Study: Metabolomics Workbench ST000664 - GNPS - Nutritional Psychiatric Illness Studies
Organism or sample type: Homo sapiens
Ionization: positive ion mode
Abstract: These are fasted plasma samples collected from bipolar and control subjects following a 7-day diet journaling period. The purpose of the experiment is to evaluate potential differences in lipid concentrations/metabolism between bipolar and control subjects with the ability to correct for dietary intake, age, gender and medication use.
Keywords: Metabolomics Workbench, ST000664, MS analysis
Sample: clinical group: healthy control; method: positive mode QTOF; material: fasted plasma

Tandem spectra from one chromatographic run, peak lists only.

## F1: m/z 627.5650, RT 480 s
59.0637:301 125.1027:12 195.0359:11 239.2268:18 239.2368:8 247.2316:8 247.2560:8 257.2568:27 265.2470:13 313.2754:165 328.2508:28 339.2896:250 356.3012:15 522.4453:18 577.5198:178 592.5385:25 609.6000:13 627.5616:999

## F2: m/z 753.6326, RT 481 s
59.0639:32 295.1920:39 313.2867:21 321.2094:183 377.2421:33 591.4733:24 612.5603:32 633.4750:477 693.4905:999 694.4973:74 723.5787:71 723.6000:42 724.0946:30 753.6301:389

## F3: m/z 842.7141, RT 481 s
59.0626:21 184.0729:691 185.0776:80 186.0707:33 604.6183:22 626.6290:22 648.6412:30 657.5724:35 766.6589:33 783.5641:33 784.5829:999 784.6409:41 835.6773:91

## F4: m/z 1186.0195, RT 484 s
184.0754:21 591.4933:387 617.5102:999 1186.0065:374

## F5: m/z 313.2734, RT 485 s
55.0564:6 57.0355:10 57.0728:49 65.0450:6 67.0592:6 69.0729:9 71.0888:29 83.0829:12 85.1023:21 85.1095:11 91.0558:148 95.0904:15 119.0851:17 149.0253:172 205.0848:44 239.2357:37 271.2534:9 313.2739:999

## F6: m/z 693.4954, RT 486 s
59.0617:30 159.1589:13 264.2617:12 295.1953:89 295.2074:13 321.2085:301 339.2297:23 369.2288:25 377.2368:74 573.4459:25 576.5602:31 594.5727:66 633.4719:574 693.5046:999

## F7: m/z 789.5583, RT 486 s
116.9690:23 184.0733:999 185.0768:70 186.0755:26 195.0364:468 789.5655:135

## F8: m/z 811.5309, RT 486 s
184.0737:595 185.0770:41 217.0178:411 262.2523:66 263.2575:48 264.2691:32 613.5933:28 613.6213:33 617.5102:999 628.5952:131 630.6109:50 631.6193:201 649.6209:31 752.5856:327 793.6694:500 809.0621:35 809.6648:20 811.5350:456

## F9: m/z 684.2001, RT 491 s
73.0490:7 147.0659:12 207.0331:22 221.0842:46 223.0664:6 225.0444:6 266.9995:20 281.0514:33 295.1051:12 324.9876:7 341.0177:175 355.0694:122 359.0324:14 400.9853:24 429.0883:278 445.1162:9 475.0046:7 489.0519:11 682.0026:12 684.2007:999

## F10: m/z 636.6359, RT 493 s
59.0630:173 263.2405:16 264.2715:36 282.2822:12 313.2738:16 337.2758:125 339.2891:137 535.4985:13 554.4638:43 576.4539:17 576.4657:10 578.5770:17 600.5897:14 601.5139:255 601.5558:40 618.5850:12 618.6182:111 619.4028:14 619.5208:61 619.5419:12 634.6022:29 636.6355:999

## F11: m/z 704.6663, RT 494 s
59.0623:113 184.0726:43 185.0768:9 262.2495:5 264.2703:8 369.3486:5 628.5974:36 646.6184:14 702.4229:5 704.6629:999

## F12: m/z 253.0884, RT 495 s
59.0638:417 88.9387:29 114.9531:34 116.9687:730 134.9799:65 152.9894:26 195.0376:999

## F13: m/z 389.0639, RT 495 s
116.9687:273 134.9789:40 195.0366:999 371.0536:223 389.0647:66

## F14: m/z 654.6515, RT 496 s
59.0632:196 60.0664:12 339.2806:17 578.5911:26 596.5978:19 603.5244:15 609.5968:15 619.5333:8 637.3081:12 637.3291:8 654.6469:999

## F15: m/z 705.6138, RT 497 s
59.0632:999 60.0663:92 184.0739:351 185.0775:71 337.2721:41 431.0810:46 607.4904:74 629.6064:203 647.6031:76 688.5256:196

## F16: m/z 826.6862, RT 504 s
184.0735:288 654.6144:156 778.6024:301 815.6993:999 816.7003:65

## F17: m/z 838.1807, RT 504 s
654.6150:651 655.6151:333 778.6058:999 779.6104:643 838.1808:176

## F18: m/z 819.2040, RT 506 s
86.0972:28 125.0016:73 184.0735:999 185.0766:387 186.0782:304 187.0826:49 634.5820:61 638.6578:25 639.6569:25 760.5777:271 761.5858:381 762.6208:70 763.6591:56 800.7185:36 801.6917:53 815.6727:36 815.7066:143 816.7099:197 819.2016:29

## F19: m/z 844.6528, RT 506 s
184.0736:164 664.6562:50 682.6653:73 786.5970:999 835.6678:36 837.6828:60

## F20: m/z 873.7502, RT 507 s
184.0744:170 815.6990:999 873.7517:147

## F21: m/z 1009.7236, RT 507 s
184.0736:132 815.7001:999 1009.7307:240

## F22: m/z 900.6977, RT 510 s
59.0629:50 195.0373:203 253.0893:821 695.6328:46 706.6850:164 717.6148:184 840.6811:37 841.6025:999 842.6617:42 842.7181:49

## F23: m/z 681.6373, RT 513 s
59.0630:999 60.0634:45 264.2694:49 383.3131:73 384.3199:54 407.3128:88 408.3114:71 408.3297:71 496.2605:59 552.3438:47 576.4828:62 576.5113:147 604.6060:49 605.5926:129 605.6182:89 608.3797:69 623.6136:28 663.6667:27 664.4574:309 670.5981:37 679.4837:49

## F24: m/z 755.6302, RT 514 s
59.0628:104 217.0176:9 370.3441:8 481.3835:56 482.3989:8 604.5903:39 670.5669:15 670.6116:206 693.6174:10 696.5389:47 738.5683:5 753.1998:5 753.2560:22 755.6257:999

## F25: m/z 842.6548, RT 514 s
116.9688:47 184.0734:717 185.0762:78 195.0362:999 264.2678:29 630.6108:24 630.6279:46 644.6236:65 648.5312:21 648.6354:21 657.5618:36 662.6369:24 662.6613:24 783.6231:28 783.6475:32 784.5812:194 813.1519:24 824.7056:77

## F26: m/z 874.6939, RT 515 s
59.0635:53 184.0733:188 195.0370:293 253.0894:999 575.4969:33 575.5190:21 577.5214:35 601.5164:40 669.6245:31 680.6625:127 689.6470:23 691.5955:126 712.6888:39 749.4726:22 771.5656:41 815.5919:624 815.6901:52 816.6270:36 816.7034:984 837.6644:26 844.6472:20 852.7031:21

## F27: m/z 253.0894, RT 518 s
59.0630:451 88.9384:26 114.9543:21 116.9684:706 134.9779:64 152.9893:27 195.0363:999 253.0911:127

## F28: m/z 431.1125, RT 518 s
116.9680:195 134.9794:44 195.0359:678 237.0820:999

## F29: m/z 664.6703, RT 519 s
59.0633:139 278.2833:25 279.2873:42 280.2895:17 297.3026:8 298.3127:9 369.3479:8 370.3562:5 606.5892:7 606.6204:13 616.6551:10 628.6252:17 629.5557:23 644.6259:9 646.6365:193 647.5397:24 647.6678:7 664.6669:999

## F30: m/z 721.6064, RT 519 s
59.0636:999 60.0639:55 184.0747:96 264.2729:95 278.3008:215 451.2242:249 580.5366:731 604.5963:346 645.6104:119 645.6539:268 661.5109:121 719.1683:63 719.3727:220

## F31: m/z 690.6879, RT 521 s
59.0623:226 369.3544:31 393.3433:10 632.6205:16 632.6376:9 690.6826:999

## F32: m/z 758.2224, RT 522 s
147.0652:18 184.0723:131 207.0293:14 221.0853:32 239.0948:8 266.9952:8 281.0511:142 295.1036:9 299.0582:21 326.9695:15 341.0185:61 355.0656:58 359.0280:5 415.0346:59 429.0853:71 475.0003:6 503.1057:130 563.0677:5 673.6157:6 725.1666:7 756.1485:8 758.2179:999

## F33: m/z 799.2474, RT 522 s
59.0626:46 184.0730:38 217.0173:585 411.0454:999 587.0557:105 605.0728:371 781.0822:64 799.2470:490

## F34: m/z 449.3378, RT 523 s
59.0627:999 59.9333:27 116.9688:140 195.0361:314 196.0354:121 197.0432:109 253.0833:83 254.0868:110 255.0896:110 428.8264:143

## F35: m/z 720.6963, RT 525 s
59.0632:78 184.0736:20 369.3305:6 369.3550:101 579.5339:201 605.5394:68 644.6282:102 660.6187:9 703.5580:19 720.6966:999

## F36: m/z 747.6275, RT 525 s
59.0636:578 86.0993:70 111.0918:507 184.0707:881 185.0747:154 262.2457:306 369.3405:146 369.3704:436 370.3513:999 630.5969:713 630.6182:190 648.6169:675

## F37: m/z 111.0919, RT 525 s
54.0359:14 56.0529:122 68.0505:10 70.0679:12 81.0454:115 82.9997:8 83.0610:84 94.0652:18 95.0623:115 96.0704:359 111.0938:999

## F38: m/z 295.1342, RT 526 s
114.9539:21 116.9679:500 134.9787:63 152.9898:25 195.0357:923 237.0830:999

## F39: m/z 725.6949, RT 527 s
59.0640:151 244.2093:144 303.2387:97 321.2452:99 357.2020:168 357.2234:105 369.3530:820 370.3521:999 427.0099:92 542.4941:241 578.5095:107 619.6298:138 620.6229:239 638.6241:112 658.6093:190 666.4856:415 667.4856:143 690.5845:117 707.6719:118 708.5753:197 708.6254:118 725.6893:966

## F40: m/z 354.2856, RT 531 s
57.0739:43 59.0524:283 87.0461:144 103.0773:999 119.0717:77 163.1273:54 175.1350:646 231.2132:43 232.9846:97 234.8992:65 277.1801:94 292.9945:48 319.2506:226 319.2827:50 337.1693:52 337.2173:26

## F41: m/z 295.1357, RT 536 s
114.9540:20 116.9684:537 134.9795:67 152.9894:27 195.0362:902 237.0843:999

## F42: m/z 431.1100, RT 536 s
116.9681:170 195.0360:747 237.0823:999 431.1104:76

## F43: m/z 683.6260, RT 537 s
59.0624:316 149.1353:42 340.2892:96 382.2993:41 383.3191:592 384.3183:668 385.3445:361 386.3469:688 409.3282:620 410.3322:999 412.3362:42 412.3519:85 438.3618:80 524.4929:48 550.4824:65 553.3140:65 577.5169:134 578.5208:960 647.6313:71 665.6567:336 666.4473:36 681.3569:54

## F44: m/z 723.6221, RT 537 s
59.0637:156 264.2738:50 323.2253:25 369.3476:21 580.3445:33 632.6067:14 632.6362:92 632.6620:14 650.6537:78 663.5253:57 706.4434:22 706.5045:458 706.5403:15 706.6104:66 723.6246:999

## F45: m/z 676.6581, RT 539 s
264.2672:202 282.2780:40 290.2841:28 292.3018:166 310.3108:26 640.6362:108 658.6489:999 659.5970:20 676.6497:570

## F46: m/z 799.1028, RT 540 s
217.0180:596 393.0349:27 411.0455:999 587.0601:72 605.0752:272 694.6101:21 799.1010:142

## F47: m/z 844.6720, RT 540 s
116.9683:54 184.0730:200 185.0761:22 195.0364:999 237.0836:27 632.6320:62 786.6001:89 827.6877:20

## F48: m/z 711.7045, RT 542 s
59.0630:190 60.0668:32 195.0397:6 264.2656:22 411.3319:13 412.3372:12 440.3664:9 551.4937:11 552.5200:14 632.6308:83 634.6306:8 634.6484:23 635.6511:46 650.6345:28 651.4944:8 652.4620:12 693.6638:12 709.5233:16 711.7061:999

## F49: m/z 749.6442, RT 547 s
59.0629:99 97.0825:24 185.0715:23 603.5740:31 632.6260:73 632.6524:16 650.6193:75 650.6786:32 747.2216:46 749.6337:999

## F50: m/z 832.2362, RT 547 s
184.0717:23 207.0355:15 221.0847:47 266.9973:11 281.0482:68 295.1025:10 299.0614:13 326.9720:9 341.0159:37 355.0692:223 415.0358:19 429.0877:35 503.1060:40 577.1191:9 600.5145:7 649.5227:14 772.5846:13 773.5103:26 815.1796:9 815.2062:8 815.6683:13 832.2385:999

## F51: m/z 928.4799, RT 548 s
59.0626:23 237.0779:5 629.4874:8 734.5588:12 843.4111:24 869.6155:15 869.6479:18 870.4045:22 870.4329:42 893.6393:6 901.4704:101 928.4705:999

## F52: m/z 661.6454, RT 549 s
346.3378:83 360.3546:79 626.6088:999 661.6439:206

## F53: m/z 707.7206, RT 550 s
59.0628:150 60.0650:22 97.0740:7 184.0700:46 264.2640:18 368.3373:13 369.3335:19 369.3527:125 370.3517:97 370.3701:63 384.3341:26 648.5561:52 648.5712:26 672.5649:47 672.5885:121 672.6531:9 690.5770:44 690.6419:53 707.7158:999

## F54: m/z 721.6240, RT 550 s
59.0632:140 100.1127:25 268.3005:39 286.3115:16 365.3063:18 365.3236:19 369.3541:21 370.3560:29 451.2151:77 527.4282:21 579.5215:31 580.5385:149 604.6278:62 606.5428:25 622.6501:395 634.6286:19 661.5770:16 686.6196:32 719.3187:12 721.6142:999

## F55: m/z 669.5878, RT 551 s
59.0629:110 195.0390:99 572.4346:56 651.6669:180 669.5877:999

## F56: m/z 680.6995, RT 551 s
59.0633:141 147.1202:8 327.0773:7 367.3392:48 369.3493:116 383.3281:16 439.1971:8 495.2673:70 551.3309:82 607.3884:95 621.0273:21 622.3984:7 622.6313:18 622.6627:7 645.5551:25 662.6389:14 662.6729:39 663.4503:298 663.5705:7 678.5014:7 678.5383:7 680.6979:999

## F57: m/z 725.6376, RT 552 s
59.0631:170 370.3500:7 646.6523:5 649.6693:18 666.4836:21 667.4353:10 725.6353:999

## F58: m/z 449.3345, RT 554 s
59.0631:954 116.9712:74 195.0355:58 196.0381:58 197.0397:29 255.1112:44 368.3332:79 449.3372:999

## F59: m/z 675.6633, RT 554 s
360.3519:704 640.6273:999 658.6375:36 675.6635:204

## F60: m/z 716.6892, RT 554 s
59.0630:239 360.3521:8 640.6291:8 716.6877:999

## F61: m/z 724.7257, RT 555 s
59.0629:157 60.0667:8 217.1944:9 361.2801:28 369.3547:40 425.3698:19 439.3660:7 453.3660:7 467.4068:8 521.4554:9 530.4778:11 648.6660:20 664.6323:28 664.6509:12 666.6758:15 680.6234:24 689.6157:12 707.4891:15 707.5141:12 707.6285:95 722.2895:19 724.7221:999

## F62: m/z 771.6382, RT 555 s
59.0628:78 114.0939:34 184.0732:39 352.2054:50 352.2273:25 360.3414:23 431.2890:33 577.5831:27 611.8637:63 640.6294:72 640.6477:29 686.6275:63 689.5673:75 689.6205:83 706.4543:36 711.5587:146 711.5947:30 712.5648:24 736.5198:43 753.5578:105 754.5540:19 771.6292:999

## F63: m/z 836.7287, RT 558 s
184.0739:30 515.4113:10 523.4689:77 535.4346:15 537.4475:156 539.4071:12 549.4872:147 551.5077:25 563.4656:245 565.4840:83 573.4824:10 577.5146:27 591.4947:126 597.4896:14 599.4985:20 621.4828:12 625.5212:13 776.6224:10 801.6962:9 819.7037:91 834.0245:8 836.7274:999
